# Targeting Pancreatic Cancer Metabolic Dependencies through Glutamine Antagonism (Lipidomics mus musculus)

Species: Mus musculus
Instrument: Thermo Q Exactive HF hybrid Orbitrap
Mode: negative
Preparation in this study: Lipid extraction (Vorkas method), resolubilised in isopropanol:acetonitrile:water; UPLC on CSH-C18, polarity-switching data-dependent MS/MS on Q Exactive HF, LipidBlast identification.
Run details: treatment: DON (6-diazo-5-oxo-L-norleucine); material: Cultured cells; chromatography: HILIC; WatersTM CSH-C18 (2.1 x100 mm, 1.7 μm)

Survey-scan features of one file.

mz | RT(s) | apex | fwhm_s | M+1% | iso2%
414.2499 | 1171 | 3.7e4 | 6 | - | -
391.2088 | 1171 | 3.7e4 | 6 | - | -
434.2760 | 1171 | 3.6e4 | 9 | - | -
506.2969 | 1171 | 3.6e4 | 6 | - | -
526.2869 | 1171 | 3.6e4 | 5 | - | -
510.2919 | 1171 | 3.6e4 | 6 | - | -
483.2813 | 1171 | 3.6e4 | 8 | - | -
505.2769 | 1171 | 3.6e4 | 8 | - | -
398.2186 | 1171 | 3.6e4 | 6 | - | -
463.2664 | 1171 | 3.6e4 | 6 | - | -
440.2138 | 1171 | 3.5e4 | 6 | - | -
474.2709 | 1171 | 3.5e4 | 6 | - | -
449.2506 | 1171 | 3.5e4 | 6 | - | -
508.2763 | 1171 | 3.4e4 | 6 | - | -
385.2346 | 1171 | 3.4e4 | 8 | - | -
396.2238 | 1171 | 3.4e4 | 9 | - | -
391.2452 | 1171 | 3.4e4 | 8 | - | -
518.2970 | 1171 | 3.4e4 | 8 | - | -
451.2915 | 1171 | 3.4e4 | 4 | - | -
407.2400 | 1171 | 3.4e4 | 8 | - | -
425.2758 | 1171 | 3.4e4 | 4 | - | -
489.2819 | 1171 | 3.3e4 | 6 | - | -
415.2341 | 1171 | 3.3e4 | 6 | - | -
451.2294 | 1171 | 3.3e4 | 6 | - | -
448.2916 | 1171 | 3.3e4 | 6 | - | -
465.2452 | 1171 | 3.3e4 | 6 | - | -
397.2442 | 1171 | 3.3e4 | 9 | - | -
433.2556 | 1171 | 3.3e4 | 8 | - | -
437.2499 | 1171 | 3.2e4 | 4 | - | -
373.2344 | 1171 | 3.2e4 | 8 | - | -
442.2450 | 1171 | 3.2e4 | 5 | - | -
427.2185 | 1171 | 3.2e4 | 6 | - | -
421.2194 | 1171 | 3.2e4 | 6 | - | -
413.2296 | 1171 | 3.2e4 | 8 | - | -
493.2768 | 1171 | 3.2e4 | 6 | - | -
403.2451 | 1171 | 3.1e4 | 9 | - | -
433.2808 | 1171 | 3.1e4 | 4 | - | -
395.2649 | 1171 | 3.1e4 | 5 | - | -
416.2655 | 1171 | 3.1e4 | 6 | - | -
393.2244 | 1171 | 3.1e4 | 8 | - | -
